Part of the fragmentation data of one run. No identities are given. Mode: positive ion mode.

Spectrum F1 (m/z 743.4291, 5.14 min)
743.422(100%)
133.091(17%)
177.117(15%)
740.917(12%)
740.416(11%)
349.194(6%)
393.224(6%)
481.280(5%)
483.310(5%)
394.223(5%)
569.330(5%)
437.246(4%)
155.074(4%)
741.917(4%)
131.076(4%)
305.159(4%)
741.416(4%)
287.156(3%)
375.209(3%)
111.049(3%)
370.217(3%)
463.268(3%)
261.138(3%)
332.189(3%)
353.196(3%)
175.101(3%)
257.132(3%)
613.348(3%)

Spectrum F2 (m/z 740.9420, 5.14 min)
133.089(100%)
177.117(67%)
482.283(51%)
437.252(38%)
481.275(36%)
173.084(35%)
349.195(33%)
569.330(32%)
525.300(28%)
331.181(26%)
243.125(25%)
287.154(25%)
157.093(24%)
569.358(24%)
305.165(23%)
261.138(22%)
393.221(22%)
155.075(21%)
99.049(20%)
137.064(20%)
217.111(20%)
263.145(19%)
101.062(19%)
221.139(19%)
463.263(19%)
309.172(19%)
131.075(18%)
334.158(17%)

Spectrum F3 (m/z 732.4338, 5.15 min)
133.089(100%)
481.280(48%)
177.117(44%)
305.162(32%)
437.244(32%)
393.221(32%)
261.137(31%)
155.076(30%)
349.188(28%)
569.338(24%)
525.302(24%)
375.211(21%)
372.208(20%)
210.122(20%)
729.410(20%)
239.151(18%)
331.179(18%)
658.373(17%)
507.287(17%)
730.405(17%)
144.086(17%)
401.215(16%)
569.167(15%)
130.951(15%)
370.109(15%)
119.103(15%)
244.133(14%)
243.125(14%)

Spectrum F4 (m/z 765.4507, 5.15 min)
133.089(100%)
762.425(54%)
762.932(46%)
177.118(38%)
763.429(32%)
155.073(31%)
481.273(29%)
525.291(28%)
305.165(27%)
437.248(26%)
526.323(21%)
331.186(20%)
261.138(20%)
111.046(19%)
763.934(19%)
349.191(17%)
613.370(17%)
213.092(17%)
221.149(16%)
113.063(15%)
569.318(15%)
419.235(15%)
217.113(15%)
161.085(14%)
741.409(14%)
99.052(14%)
438.253(13%)
218.106(13%)

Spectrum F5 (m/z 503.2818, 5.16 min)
481.271(100%)
393.219(54%)
261.140(37%)
95.055(34%)
240.118(33%)
437.205(33%)
229.057(31%)
251.094(31%)
140.076(30%)
448.226(30%)
217.106(29%)
338.225(29%)
340.266(28%)
287.158(27%)
385.201(26%)
137.068(25%)
349.192(25%)
410.159(25%)
301.165(24%)
461.251(24%)
133.088(23%)
177.131(23%)
233.073(23%)
306.665(23%)
177.051(23%)
470.262(23%)
409.170(22%)
189.051(22%)

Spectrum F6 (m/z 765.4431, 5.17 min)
765.437(100%)
762.928(14%)
762.430(11%)
763.437(11%)
133.090(11%)
525.304(7%)
393.220(6%)
177.116(6%)
481.275(4%)
155.072(4%)
111.047(4%)
482.271(4%)
437.246(4%)
569.335(4%)
349.191(4%)
394.218(3%)
199.100(3%)
137.064(3%)
613.361(3%)
188.108(3%)
166.092(3%)
201.116(3%)
221.142(3%)
176.096(3%)
455.140(3%)
117.094(3%)
136.087(3%)
261.139(2%)

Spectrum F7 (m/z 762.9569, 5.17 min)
133.090(100%)
349.194(74%)
177.117(52%)
134.097(51%)
305.164(49%)
437.248(46%)
393.220(43%)
481.268(38%)
525.297(35%)
569.334(34%)
613.362(33%)
261.139(31%)
217.111(24%)
371.239(22%)
331.183(22%)
199.105(21%)
156.079(21%)
438.254(21%)
178.123(19%)
186.097(19%)
173.083(19%)
254.125(18%)
417.109(18%)
527.325(18%)
759.902(18%)
375.207(18%)
526.297(17%)
166.100(16%)

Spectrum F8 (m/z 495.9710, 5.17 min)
475.371(100%)
133.090(65%)
155.075(34%)
111.048(32%)
239.158(30%)
137.064(29%)
177.117(28%)
476.374(25%)
175.098(23%)
180.109(22%)
437.245(22%)
268.190(21%)
349.181(20%)
120.084(19%)
201.121(19%)
178.128(18%)
100.081(17%)
95.052(17%)
184.080(17%)
269.135(17%)
283.071(16%)
341.248(16%)
375.215(15%)
349.210(14%)
365.165(14%)
189.106(14%)
283.183(14%)
477.382(14%)

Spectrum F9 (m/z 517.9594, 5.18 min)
517.957(100%)
437.245(84%)
133.090(80%)
349.192(75%)
515.950(73%)
393.219(72%)
305.169(60%)
516.292(57%)
481.271(54%)
463.271(49%)
207.060(40%)
180.114(39%)
102.071(38%)
196.111(38%)
482.271(37%)
233.071(37%)
261.131(34%)
217.112(34%)
459.249(33%)
145.027(33%)
409.194(32%)
273.165(32%)
144.080(32%)
251.087(32%)
365.159(29%)
193.073(28%)
205.021(28%)
221.141(28%)

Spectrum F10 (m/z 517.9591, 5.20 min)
481.281(100%)
517.954(67%)
437.245(67%)
393.221(67%)
144.083(65%)
349.192(60%)
321.131(52%)
229.160(48%)
196.112(44%)
516.272(42%)
261.137(42%)
515.952(39%)
133.088(38%)
199.099(37%)
341.240(37%)
233.077(37%)
305.165(35%)
493.267(34%)
277.107(33%)
394.231(33%)
189.043(33%)
217.114(33%)
306.172(32%)
137.061(31%)
180.106(31%)
279.104(30%)
492.257(30%)
263.115(29%)

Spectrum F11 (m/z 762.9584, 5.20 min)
133.090(100%)
525.303(32%)
177.118(24%)
305.170(20%)
393.222(18%)
199.097(16%)
137.063(15%)
437.253(14%)
243.125(14%)
261.140(13%)
331.187(12%)
569.326(12%)
349.190(11%)
375.214(11%)
221.146(11%)
155.073(10%)
419.234(10%)
481.312(10%)
481.274(10%)
613.363(10%)
394.221(10%)
570.333(9%)
201.117(8%)
741.403(8%)
239.155(8%)
376.201(8%)
134.094(8%)
219.125(8%)

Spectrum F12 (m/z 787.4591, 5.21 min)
787.455(100%)
784.446(18%)
133.091(12%)
349.196(6%)
525.305(6%)
785.448(5%)
155.074(5%)
569.333(5%)
437.247(5%)
419.237(5%)
177.116(5%)
784.954(5%)
144.081(4%)
393.224(4%)
287.157(3%)
438.242(3%)
137.064(3%)
331.175(3%)
265.169(3%)
166.092(3%)
481.270(3%)
507.291(3%)
309.163(3%)
493.676(3%)
191.091(2%)
175.103(2%)
784.328(2%)
178.120(2%)

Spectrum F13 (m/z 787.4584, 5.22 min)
787.452(100%)
393.221(17%)
133.091(14%)
784.446(13%)
177.115(9%)
784.948(9%)
785.441(9%)
349.190(8%)
437.250(7%)
331.185(6%)
569.336(5%)
95.053(5%)
481.275(5%)
199.106(5%)
375.215(4%)
173.084(4%)
305.165(4%)
163.081(4%)
507.295(4%)
243.132(4%)
287.160(4%)
144.079(4%)
614.380(3%)
155.071(3%)
389.192(3%)
551.316(3%)
762.427(3%)
244.118(3%)

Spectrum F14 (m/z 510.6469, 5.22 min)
133.090(100%)
177.119(77%)
111.049(56%)
137.062(53%)
175.122(32%)
412.334(32%)
216.085(30%)
282.158(30%)
175.099(28%)
166.094(28%)
263.147(27%)
113.063(26%)
155.071(26%)
215.143(26%)
359.246(24%)
223.161(23%)
287.156(23%)
134.096(22%)
183.080(22%)
293.073(21%)
393.221(20%)
203.148(20%)
437.259(20%)
131.076(19%)
144.086(18%)
204.090(18%)
315.694(18%)
140.086(17%)

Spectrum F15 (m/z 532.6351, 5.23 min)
532.630(100%)
393.219(67%)
437.241(62%)
481.279(59%)
530.953(49%)
261.137(41%)
144.081(38%)
482.273(33%)
453.222(31%)
525.302(28%)
233.073(28%)
305.170(28%)
227.114(28%)
133.088(27%)
138.039(27%)
530.627(27%)
425.153(27%)
189.053(25%)
177.117(24%)
394.225(22%)
145.020(22%)
349.193(21%)
259.173(20%)
251.097(20%)
159.098(19%)
277.107(19%)
120.083(19%)
263.143(18%)

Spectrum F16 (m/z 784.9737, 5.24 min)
133.090(100%)
437.249(48%)
481.278(30%)
177.119(28%)
155.076(28%)
613.362(23%)
657.383(21%)
393.221(20%)
482.281(19%)
199.105(19%)
144.077(19%)
221.145(19%)
569.328(19%)
570.333(18%)
526.314(18%)
349.195(15%)
463.276(15%)
415.271(14%)
134.093(14%)
111.050(14%)
525.299(14%)
137.060(13%)
305.164(13%)
371.240(13%)
250.149(13%)
681.371(13%)
195.130(12%)
653.356(12%)

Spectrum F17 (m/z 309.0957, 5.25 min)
263.089(100%)
206.090(24%)
264.093(16%)
207.097(14%)
281.101(9%)
205.081(9%)
235.092(7%)
217.081(6%)
180.087(6%)
221.078(6%)
234.086(5%)
232.072(4%)
265.096(4%)
309.098(3%)
208.082(3%)

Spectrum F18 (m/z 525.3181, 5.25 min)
133.091(100%)
481.271(37%)
177.118(32%)
305.166(28%)
175.100(26%)
217.136(26%)
99.048(25%)
120.085(25%)
437.245(23%)
181.088(22%)
137.063(22%)
155.073(22%)
393.222(21%)
131.074(20%)
151.099(18%)
331.187(16%)
221.148(16%)
263.142(15%)
482.290(15%)
492.255(15%)
349.178(15%)
419.230(14%)
121.070(14%)
111.047(14%)
233.170(14%)
239.151(14%)
489.258(14%)
272.122(14%)

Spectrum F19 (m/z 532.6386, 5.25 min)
481.274(100%)
525.301(82%)
349.192(79%)
177.118(79%)
437.253(75%)
393.223(64%)
133.091(60%)
155.076(48%)
530.962(46%)
532.635(44%)
526.308(43%)
261.139(41%)
347.177(41%)
151.078(41%)
530.627(38%)
482.285(35%)
331.185(32%)
438.245(32%)
217.110(32%)
305.165(32%)
459.245(31%)
137.064(31%)
187.018(30%)
471.149(30%)
293.080(29%)
175.096(29%)
279.128(29%)
199.107(28%)

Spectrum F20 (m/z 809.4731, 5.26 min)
809.465(100%)
133.090(21%)
177.117(16%)
806.460(15%)
437.247(10%)
481.271(10%)
807.463(9%)
569.328(8%)
261.142(8%)
349.192(7%)
806.958(7%)
393.222(7%)
525.296(7%)
175.101(6%)
375.211(6%)
287.149(6%)
526.301(6%)
166.101(5%)
113.065(5%)
463.266(4%)
99.049(4%)
421.040(4%)
807.861(4%)
178.116(4%)
177.064(4%)
371.238(4%)
221.147(4%)
243.131(4%)

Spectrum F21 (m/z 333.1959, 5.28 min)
257.176(100%)
243.159(65%)
245.139(62%)
302.174(47%)
301.167(37%)
260.165(30%)
228.132(28%)
287.149(26%)
303.184(23%)
213.112(20%)
240.145(19%)
227.126(18%)
241.142(18%)
255.158(18%)
232.121(17%)
176.115(17%)
258.179(16%)
210.124(15%)
120.087(15%)
246.146(14%)
134.103(14%)
259.154(13%)
261.163(13%)
286.140(12%)
162.097(11%)
244.161(11%)
242.148(11%)
245.182(10%)

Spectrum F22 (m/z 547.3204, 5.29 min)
547.322(100%)
437.253(96%)
481.277(84%)
525.315(83%)
393.226(81%)
545.309(80%)
305.169(57%)
545.645(53%)
133.092(52%)
349.196(51%)
155.075(46%)
277.108(42%)
217.115(39%)
134.094(36%)
438.262(35%)
218.109(32%)
261.140(32%)
111.052(32%)
195.132(32%)
331.237(32%)
437.317(31%)
251.090(31%)
243.131(31%)
305.204(30%)
160.049(29%)
177.121(29%)
526.316(28%)
435.195(27%)

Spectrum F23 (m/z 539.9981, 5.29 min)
133.093(100%)
177.120(38%)
481.285(30%)
305.167(29%)
111.052(29%)
525.307(22%)
349.196(22%)
283.183(22%)
120.089(21%)
261.142(21%)
350.222(21%)
393.224(21%)
147.086(19%)
173.083(19%)
233.082(18%)
112.050(18%)
243.130(18%)
155.080(18%)
218.118(18%)
327.224(18%)
178.123(17%)
221.151(17%)
104.053(17%)
175.106(16%)
394.234(16%)
225.121(16%)
199.106(16%)
336.097(15%)

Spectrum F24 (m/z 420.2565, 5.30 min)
295.164(100%)
296.166(26%)
404.223(11%)
126.100(5%)
297.170(5%)
235.137(4%)
236.147(4%)
130.076(4%)
277.153(3%)
294.157(3%)

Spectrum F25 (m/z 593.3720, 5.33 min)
343.188(100%)
344.194(65%)
593.372(43%)
468.280(39%)
345.201(31%)
470.296(17%)
591.357(16%)
469.285(16%)
466.264(9%)
471.300(6%)
346.205(5%)
467.266(5%)
166.098(4%)
164.087(4%)
591.694(3%)
180.112(3%)

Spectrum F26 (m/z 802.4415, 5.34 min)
529.312(100%)
284.160(68%)
412.227(55%)
530.314(38%)
256.162(36%)
274.134(30%)
413.228(27%)
246.161(27%)
229.134(25%)
432.254(21%)
371.194(19%)
228.149(15%)
685.356(13%)
257.164(10%)
412.291(10%)
125.079(10%)
285.161(10%)
433.276(10%)
802.443(9%)
512.282(9%)
159.127(8%)
301.182(8%)
430.236(8%)
315.163(8%)
557.293(8%)
316.163(7%)
531.320(7%)
275.138(7%)

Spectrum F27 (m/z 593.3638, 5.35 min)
344.191(100%)
343.183(70%)
593.364(45%)
468.273(29%)
345.194(27%)
469.278(22%)
470.284(8%)
591.347(8%)
346.198(3%)

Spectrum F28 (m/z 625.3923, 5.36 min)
468.273(100%)
593.363(68%)
344.191(46%)
469.276(34%)
594.367(23%)
343.183(16%)
301.169(10%)
345.193(10%)
466.260(9%)
470.280(9%)
622.064(9%)
595.368(8%)
329.164(6%)
500.299(4%)
623.059(4%)
467.261(4%)
289.167(4%)
302.173(4%)
285.179(4%)
625.392(3%)
591.351(3%)
450.262(3%)

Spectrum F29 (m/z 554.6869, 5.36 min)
133.093(100%)
177.120(42%)
155.078(40%)
111.053(36%)
113.067(30%)
124.084(25%)
134.092(21%)
437.259(20%)
305.170(19%)
525.330(19%)
510.164(19%)
511.280(18%)
371.247(18%)
251.086(18%)
284.151(17%)
219.138(17%)
277.116(17%)
149.060(16%)
129.102(16%)
461.275(16%)
195.132(16%)
423.264(16%)
506.216(15%)
102.072(15%)
173.101(15%)
525.291(15%)
144.098(15%)
175.106(15%)

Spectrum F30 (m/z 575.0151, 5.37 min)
481.290(100%)
133.093(91%)
177.120(89%)
569.346(84%)
525.311(64%)
393.232(54%)
526.316(46%)
437.267(45%)
575.010(43%)
305.172(37%)
113.066(36%)
144.086(35%)
349.202(32%)
155.077(27%)
137.065(26%)
279.107(24%)
120.090(23%)
166.102(23%)
570.375(23%)
433.231(23%)
347.173(22%)
460.883(22%)
199.103(21%)
437.341(21%)
509.271(21%)
207.130(20%)
523.292(20%)
143.121(20%)

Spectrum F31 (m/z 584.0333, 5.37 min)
133.094(100%)
481.283(67%)
437.257(65%)
569.340(60%)
525.318(58%)
343.183(49%)
349.190(48%)
155.077(40%)
570.347(36%)
581.396(35%)
137.065(33%)
261.146(31%)
348.178(30%)
229.163(30%)
177.122(29%)
393.235(27%)
435.241(27%)
229.139(26%)
180.111(25%)
582.390(25%)
175.097(25%)
221.159(24%)
375.209(24%)
155.110(24%)
277.108(22%)
425.148(22%)
465.253(21%)
537.317(21%)

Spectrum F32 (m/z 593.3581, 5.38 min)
344.186(100%)
343.179(86%)
470.284(52%)
345.192(52%)
593.356(32%)
468.267(21%)
469.276(17%)
471.288(12%)
591.341(9%)
346.197(7%)
180.110(4%)
285.170(4%)
467.258(3%)

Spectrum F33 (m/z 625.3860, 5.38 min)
468.268(100%)
593.356(67%)
344.187(38%)
594.362(27%)
469.272(25%)
343.179(21%)
301.166(14%)
470.277(10%)
345.191(10%)
329.163(8%)
595.360(7%)
622.055(5%)
302.168(5%)
450.261(4%)
346.186(4%)
289.167(4%)

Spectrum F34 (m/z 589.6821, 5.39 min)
343.179(100%)
344.186(72%)
468.269(15%)
469.275(10%)
345.189(7%)
466.252(7%)
467.257(6%)

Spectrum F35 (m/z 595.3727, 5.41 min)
470.284(100%)
345.194(64%)
595.373(56%)
471.286(26%)
344.185(18%)
346.197(13%)
343.177(7%)
166.093(5%)
472.288(4%)
593.355(4%)
180.109(3%)

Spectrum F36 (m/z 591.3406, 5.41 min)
470.283(100%)
345.193(66%)
344.185(46%)
343.178(31%)
468.266(8%)
469.272(7%)
166.093(5%)
126.096(3%)

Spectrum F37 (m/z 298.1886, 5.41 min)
285.170(100%)
166.092(81%)
212.136(60%)
152.077(43%)
126.096(40%)
211.130(37%)
272.162(33%)
180.109(30%)
225.145(30%)
286.174(26%)
213.144(26%)
271.153(25%)
178.093(23%)
226.154(21%)
124.081(20%)
227.163(19%)
270.148(18%)
160.084(18%)
198.123(14%)
194.091(13%)
134.104(13%)
197.114(13%)
269.138(12%)
273.165(11%)
167.095(11%)
164.076(9%)
179.091(9%)
125.089(8%)

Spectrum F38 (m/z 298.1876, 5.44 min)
166.091(100%)
285.168(94%)
212.138(75%)
225.146(71%)
126.096(66%)
213.146(64%)
152.076(49%)
211.129(48%)
178.093(47%)
180.108(42%)
272.159(40%)
270.144(37%)
198.122(36%)
227.162(35%)
271.152(35%)
286.173(31%)
226.156(28%)
273.164(27%)
167.095(25%)
134.103(24%)
107.079(19%)
148.082(19%)
269.134(17%)
160.081(17%)
122.100(16%)
134.064(16%)
224.136(14%)
283.151(13%)

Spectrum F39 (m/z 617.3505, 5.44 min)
617.351(100%)
492.262(82%)
202.090(45%)
190.089(33%)
148.079(27%)
367.172(23%)
493.270(22%)
315.180(21%)
327.178(20%)
595.365(16%)
448.274(13%)
281.169(13%)
481.282(11%)
597.375(11%)
470.284(9%)
133.092(9%)
305.168(9%)
494.252(9%)
573.361(9%)
203.094(8%)
596.370(8%)
508.232(8%)
316.181(7%)
383.137(7%)
327.240(7%)
325.164(7%)
345.190(7%)
158.127(7%)

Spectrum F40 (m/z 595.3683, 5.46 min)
470.279(100%)
345.191(61%)
595.366(58%)
471.281(26%)
346.194(12%)
166.091(6%)
344.182(5%)
472.283(5%)

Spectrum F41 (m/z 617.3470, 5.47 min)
617.347(100%)
492.263(81%)
202.088(70%)
327.175(47%)
190.090(38%)
315.175(30%)
148.078(29%)
493.259(22%)
367.169(22%)
368.177(20%)
323.181(15%)
508.220(14%)
133.090(13%)
281.165(13%)
481.277(13%)
615.320(12%)
393.218(12%)
316.182(12%)
243.128(12%)
158.100(11%)
177.056(11%)
389.245(10%)
166.085(10%)
287.151(10%)
119.055(10%)
137.065(10%)
431.356(10%)
177.117(10%)

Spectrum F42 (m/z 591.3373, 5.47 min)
470.278(100%)
345.190(66%)
344.181(20%)
343.174(15%)
166.091(5%)
468.260(4%)
469.268(3%)
180.107(3%)

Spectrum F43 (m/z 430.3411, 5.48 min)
430.341(100%)
128.074(33%)
161.135(12%)
171.118(7%)
367.195(6%)
215.188(6%)
384.296(6%)
389.683(6%)
165.100(6%)
251.173(5%)
161.048(5%)
258.829(5%)
162.139(5%)
339.685(5%)
133.069(5%)
374.118(5%)
115.057(5%)
130.088(5%)
186.093(5%)
173.135(5%)
326.667(5%)
416.299(5%)
168.106(5%)
263.104(5%)
285.125(5%)
163.151(5%)
331.278(5%)
348.093(5%)

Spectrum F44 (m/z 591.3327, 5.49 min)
470.275(100%)
345.188(71%)
344.180(21%)
343.172(17%)
166.090(8%)
469.263(4%)
126.094(4%)
468.258(3%)

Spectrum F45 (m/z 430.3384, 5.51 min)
430.339(100%)
412.259(28%)
161.135(24%)
128.076(23%)
168.103(19%)
215.184(16%)
384.259(16%)
100.079(15%)
369.223(15%)
257.106(15%)
285.118(14%)
165.066(14%)
183.085(14%)
246.041(12%)
166.088(11%)
273.228(11%)
401.137(11%)
383.149(11%)
413.333(11%)
111.123(11%)
413.258(11%)
56.078(10%)
368.236(10%)
412.333(10%)
143.073(10%)
248.131(10%)
307.152(10%)
107.091(10%)

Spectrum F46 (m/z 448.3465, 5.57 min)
430.335(100%)
431.338(24%)
128.072(18%)
428.319(11%)
324.149(9%)
429.321(7%)
161.131(7%)
325.157(6%)
432.341(5%)
100.075(5%)
273.221(4%)
279.211(4%)
158.121(3%)
255.211(3%)
446.328(3%)
129.077(3%)

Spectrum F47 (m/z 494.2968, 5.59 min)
414.339(100%)
396.328(60%)
415.343(37%)
397.331(28%)
494.292(17%)
414.415(7%)
103.041(6%)
133.087(6%)
416.345(6%)
313.214(5%)
144.075(4%)
233.072(4%)
263.136(4%)
287.126(4%)
239.181(4%)
291.162(4%)
178.125(4%)
219.142(3%)
356.970(3%)
453.404(3%)
195.108(3%)
398.339(3%)

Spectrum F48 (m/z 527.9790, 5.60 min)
133.087(100%)
177.115(52%)
146.093(47%)
166.090(32%)
173.075(27%)
526.289(27%)
124.078(26%)
240.140(25%)
144.080(24%)
437.229(23%)
102.063(23%)
393.219(22%)
205.022(22%)
177.056(20%)
221.139(19%)
309.188(19%)
295.161(18%)
149.097(18%)
443.692(18%)
245.216(17%)
166.115(17%)
525.298(17%)
402.157(17%)
494.766(17%)
297.024(16%)
127.052(16%)
308.169(16%)
256.111(16%)

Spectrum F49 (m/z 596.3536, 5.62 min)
470.265(100%)
345.183(70%)
471.269(32%)
596.356(29%)
346.185(15%)
344.172(14%)
166.086(13%)
126.092(9%)
300.178(9%)
472.272(8%)
468.248(6%)
594.344(6%)
430.179(6%)
299.178(6%)
343.175(5%)
348.198(5%)
238.179(4%)
149.063(4%)
180.105(4%)
301.181(4%)
339.068(4%)
303.083(4%)
194.083(3%)
304.120(3%)
317.126(3%)
513.141(3%)
469.238(3%)
159.061(3%)

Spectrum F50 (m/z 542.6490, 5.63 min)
133.087(100%)
177.112(83%)
144.078(50%)
102.070(39%)
124.082(33%)
189.057(32%)
303.149(29%)
383.235(28%)
540.309(28%)
221.140(28%)
155.103(27%)
393.217(26%)
349.186(26%)
166.087(25%)
421.243(25%)
501.250(24%)
117.074(23%)
540.963(23%)
239.109(23%)
180.098(21%)
305.145(21%)
437.248(21%)
430.202(20%)
382.236(20%)
207.034(19%)
265.166(19%)
481.264(19%)
437.230(19%)

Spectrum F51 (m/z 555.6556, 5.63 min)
144.077(100%)
166.089(88%)
133.087(85%)
177.114(75%)
221.139(46%)
138.035(41%)
177.054(39%)
178.119(36%)
188.099(34%)
137.063(33%)
162.114(31%)
189.020(29%)
240.117(29%)
349.180(29%)
437.145(29%)
244.133(28%)
167.071(27%)
218.101(27%)
175.094(26%)
180.101(26%)
137.099(26%)
152.063(26%)
233.068(25%)
242.856(25%)
207.066(25%)
239.104(24%)
157.825(24%)
170.122(24%)

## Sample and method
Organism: Homo sapiens
Instrument: maXis
Study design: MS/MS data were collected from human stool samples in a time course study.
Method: maXis instrument, MS/MS
Material: stool
Title: Human Stool Study from Human Stool
Keywords: Human, Time Course, Stool
Repository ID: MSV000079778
